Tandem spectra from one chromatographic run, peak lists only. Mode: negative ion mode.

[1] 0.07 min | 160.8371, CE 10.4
116.9250: 265
117.1188: 155
118.0231: 114
118.9032: 283
143.8584: 263
160.8340: 1000

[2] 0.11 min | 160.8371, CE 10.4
105.0023: 49
116.9023: 161
116.9256: 127
118.0269: 131
118.9830: 262
143.8584: 58
160.8409: 1000

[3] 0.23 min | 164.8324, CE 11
116.9927: 179
120.9124: 646
120.9284: 932
122.8801: 257
122.9224: 45
122.9437: 53
129.8640: 110
147.9615: 175
164.8289: 1000

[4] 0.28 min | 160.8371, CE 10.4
116.9211: 223
120.9099: 26
160.8353: 1000

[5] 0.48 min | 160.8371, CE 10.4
116.0056: 260
116.8700: 194
118.0269: 267
119.0428: 125
160.8381: 1000

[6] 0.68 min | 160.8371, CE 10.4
118.9137: 186
160.8358: 1000

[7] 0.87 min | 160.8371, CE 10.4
116.9060: 128
116.9209: 199
118.0120: 195
160.8373: 1000

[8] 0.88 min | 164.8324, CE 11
108.0388: 835
110.9342: 120
118.9179: 630
120.9115: 582
120.9343: 523
121.8715: 266
122.9147: 158
122.9303: 671
129.8663: 235
132.8601: 783
136.9272: 364
138.9230: 173
147.8829: 646
148.8936: 229
164.8300: 1000

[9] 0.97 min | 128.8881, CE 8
113.0498: 78
128.8854: 1000

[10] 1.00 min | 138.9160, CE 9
106.9187: 188
108.8938: 445
109.8982: 624
110.9130: 686
120.9209: 798
138.9194: 1000

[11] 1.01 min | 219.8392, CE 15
110.9046: 307
128.8862: 178
131.8859: 57
132.9252: 65
134.8824: 133
141.8654: 75
143.8584: 51
144.8541: 49
146.9317: 59
147.8872: 68
151.9459: 61
166.8628: 428
168.8701: 81
179.8112: 134
183.8649: 166
184.8710: 143
185.8622: 174
186.8641: 133
201.8027: 201
201.8278: 267
202.8240: 82
203.8263: 1000

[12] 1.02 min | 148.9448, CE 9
104.9383: 468
104.9563: 1000
105.9587: 48
106.1424: 53
106.9420: 347
106.9559: 426
131.9629: 114
134.9076: 65

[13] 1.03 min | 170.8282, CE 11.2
104.9798: 101
112.9050: 84
112.9830: 70
113.8802: 69
113.9396: 42
114.8893: 26
128.8765: 97
134.8582: 137
135.9075: 89
136.9074: 271
138.8317: 37
138.8992: 112
152.9229: 125
154.9045: 76
170.8276: 1000

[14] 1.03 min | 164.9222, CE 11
114.1033: 209
122.9301: 860
132.8554: 1000
135.9876: 669
136.0042: 700

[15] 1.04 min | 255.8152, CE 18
115.0088: 248
128.8722: 346
128.8893: 696
130.8874: 936
131.8862: 795
132.8835: 455
138.9181: 943
140.9051: 819
144.8487: 310
144.8595: 452
146.8358: 353
146.8513: 1000
164.9074: 486
190.9824: 483
192.9827: 233
201.8316: 834
203.7945: 516
203.8244: 943
205.8132: 339
219.8157: 624
219.8444: 636
221.8147: 703

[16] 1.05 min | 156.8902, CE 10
111.8900: 652
111.9119: 66
112.8980: 1000
120.9350: 187
125.8635: 112
127.1468: 551
156.8913: 292

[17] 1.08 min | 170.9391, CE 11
112.9679: 537
112.9816: 1000
113.9846: 186
114.9792: 349
126.9348: 164
126.9487: 92

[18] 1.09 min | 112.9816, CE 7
112.9826: 1000
113.0229: 91

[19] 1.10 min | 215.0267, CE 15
112.9826: 821
113.1042: 122
122.9390: 1000

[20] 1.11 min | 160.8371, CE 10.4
105.0012: 813
117.0268: 1000
150.3496: 253

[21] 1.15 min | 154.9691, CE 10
112.9842: 1000

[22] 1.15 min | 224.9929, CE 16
112.9821: 1000
113.9867: 95
131.0080: 590
132.0064: 97
167.0125: 42

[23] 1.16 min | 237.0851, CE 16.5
103.0380: 9
106.9762: 39
108.9744: 6
112.9691: 8
112.9833: 10
136.0040: 6
193.0595: 11
207.0745: 26
237.0852: 1000

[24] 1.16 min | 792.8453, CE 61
102.9549: 72
110.9825: 45
112.9817: 726
113.9826: 96
150.8832: 86
152.8787: 123
152.9717: 50
154.9673: 1000
196.9546: 63
204.9427: 95
204.9647: 236
210.8393: 82
237.0639: 95
237.0869: 250
238.0885: 66
239.0809: 101
248.9507: 313
267.0525: 48
268.7961: 55
270.7889: 58
295.0452: 56
297.0232: 48

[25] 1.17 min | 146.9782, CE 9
146.9702: 1000

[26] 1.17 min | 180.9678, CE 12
112.9679: 425
112.9836: 472
115.0275: 158
123.9827: 563
123.9963: 1000
124.9887: 268
125.0083: 475

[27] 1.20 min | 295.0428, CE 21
237.0852: 1000
238.0880: 100

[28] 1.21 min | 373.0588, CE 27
112.9777: 204
136.0007: 76
152.0340: 40
172.0009: 109
177.0299: 51
219.0757: 43
235.0720: 63
236.0692: 46
237.0855: 1000
238.0819: 95
239.0744: 45
257.0514: 356
259.0659: 805
260.0486: 60
260.0662: 75

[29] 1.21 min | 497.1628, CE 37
237.0857: 1000
238.0860: 71

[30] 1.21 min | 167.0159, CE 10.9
124.0056: 1000
124.9971: 202
125.0165: 299
167.0163: 864

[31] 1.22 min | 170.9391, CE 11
112.9833: 1000
113.0678: 394
131.0796: 460
131.1013: 45

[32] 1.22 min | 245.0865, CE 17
110.9792: 191
112.9818: 1000
116.0319: 69
116.0446: 98
130.0616: 56
154.9685: 510
203.0741: 137

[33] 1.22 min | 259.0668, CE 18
102.9455: 112
115.0128: 135
124.0041: 157
128.0327: 107
136.0017: 167
136.9980: 113
145.0384: 96
146.9627: 116
150.0186: 280
157.9750: 114
171.9805: 164
172.0002: 567
174.0129: 95
174.9833: 116
178.0404: 94
201.0237: 108
235.0378: 118
235.0694: 724
236.0766: 168
237.0706: 106
257.0511: 1000
259.0663: 386

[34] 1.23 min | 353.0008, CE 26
237.0852: 1000
238.0853: 81
239.0852: 48

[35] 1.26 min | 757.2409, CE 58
237.0847: 1000
238.0848: 84

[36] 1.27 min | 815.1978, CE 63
237.0855: 1000
238.0855: 78
239.0802: 41

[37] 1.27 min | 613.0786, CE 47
237.0854: 1000
238.0895: 106

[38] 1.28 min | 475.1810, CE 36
237.0853: 1000
238.0866: 99
239.0820: 41

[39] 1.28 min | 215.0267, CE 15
109.0280: 217
111.0029: 172
113.0202: 137
115.0125: 158
117.0491: 137
122.9327: 120
127.8675: 111
133.0614: 319
146.0775: 1000
146.9994: 273
148.9944: 86
158.0054: 184
160.0384: 365
188.0252: 48

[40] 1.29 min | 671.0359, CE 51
237.0843: 1000
238.0868: 92
295.0439: 96

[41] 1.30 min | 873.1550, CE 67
237.0853: 1000
238.0832: 77
295.0456: 73

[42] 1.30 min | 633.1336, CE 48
112.9599: 43
112.9823: 318
136.0036: 60
144.9632: 43
154.9695: 42
167.0030: 59
172.0010: 83
215.0187: 42
237.0868: 1000
238.0703: 133
238.0894: 56
239.0809: 102
257.0282: 69
257.0524: 177
259.0227: 166
259.0680: 686
260.0436: 63
260.0725: 126
261.0268: 47
261.0559: 74
588.7991: 43

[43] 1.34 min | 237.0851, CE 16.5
106.9747: 41
152.0274: 7
193.0458: 14
237.0849: 1000

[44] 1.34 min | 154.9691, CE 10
110.9790: 550
112.9828: 1000
113.9833: 265
115.0321: 234
137.9519: 569

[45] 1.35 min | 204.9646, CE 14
102.0539: 1000
110.9819: 296
112.9808: 219
125.8705: 717
131.0227: 166
138.9951: 600
164.0453: 123

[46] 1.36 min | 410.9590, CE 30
237.0848: 1000
238.0888: 144
239.0797: 49
295.0406: 83

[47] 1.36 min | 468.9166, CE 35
150.8792: 56
211.9954: 62
237.0846: 1000
238.0851: 106
295.0262: 61
295.0423: 63

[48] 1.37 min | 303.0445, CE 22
108.0416: 69
112.9788: 109
116.0325: 504
116.0456: 392
117.0492: 60
129.0538: 88
142.0614: 99
154.9692: 53
159.0895: 115
201.0948: 143
203.0766: 978
204.0677: 90
204.0795: 91
216.9870: 56
235.0336: 65
237.0388: 188
237.0850: 1000
238.0882: 55
245.0869: 751
246.0572: 66
246.0911: 72
257.0480: 77

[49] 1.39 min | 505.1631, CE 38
116.0308: 46
203.0770: 82
237.0849: 1000
238.0673: 46
238.0878: 88
239.0824: 53
245.0835: 71

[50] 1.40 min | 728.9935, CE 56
152.8788: 47
237.0843: 1000
238.0861: 68
294.9915: 45
295.0422: 149

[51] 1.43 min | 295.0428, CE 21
237.0856: 1000
238.0852: 93
239.0777: 43

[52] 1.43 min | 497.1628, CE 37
237.0856: 1000
238.0892: 102

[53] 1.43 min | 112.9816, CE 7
112.9768: 1000

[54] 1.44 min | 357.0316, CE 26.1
112.9816: 305
124.0013: 49
130.0847: 62
138.8787: 68
142.0643: 49
165.0206: 48
203.0786: 75
207.0740: 54
237.0846: 1000
238.0902: 134
239.0803: 179
258.8747: 45
268.9673: 43
320.9567: 46

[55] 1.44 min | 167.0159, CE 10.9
104.9901: 185
106.0098: 207
122.9379: 269
123.9824: 84
124.0135: 846
124.0385: 92
126.0061: 650
132.8758: 160
135.9069: 342
167.0156: 1000

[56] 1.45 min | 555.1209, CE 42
237.0850: 1000
238.0874: 105
239.0781: 53

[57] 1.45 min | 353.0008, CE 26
237.0854: 1000
238.0853: 56
239.0825: 51
295.0416: 45

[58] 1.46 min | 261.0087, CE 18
109.0368: 78
127.0437: 357
132.0368: 90
137.0377: 55
145.0570: 1000
147.0059: 64
154.9891: 73
160.9736: 74
161.0116: 229
162.0168: 494
163.0060: 110
163.0210: 179
164.0543: 71
175.0713: 103
182.0256: 378
184.0233: 122
196.9249: 92
210.8353: 78
219.0369: 54
219.0711: 98
241.0040: 109
261.0055: 277

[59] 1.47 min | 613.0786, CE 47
234.8531: 42
237.0854: 1000
238.0859: 144
239.0851: 48
295.0465: 52

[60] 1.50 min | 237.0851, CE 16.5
106.9728: 19
107.9763: 9
108.9736: 20
120.9117: 8
136.0004: 20
150.9944: 16
151.0180: 13
176.9415: 10
177.0161: 25
193.0350: 12
193.0640: 12
235.0525: 5
235.2209: 5
237.0854: 1000

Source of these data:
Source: Homo sapiens
Mass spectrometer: Agilent 6550 QTOF
Study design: Case-control metabolomics of follicular fluid from women undergoing IVF, comparing women with unexplained infertility to controls whose male partners had abnormal semen parameters. Samples were analysed by HILIC and reversed-phase LC-MS/MS in positive and negative modes.
Method: RPLC negative mode
Material: follicular fluid
Sample: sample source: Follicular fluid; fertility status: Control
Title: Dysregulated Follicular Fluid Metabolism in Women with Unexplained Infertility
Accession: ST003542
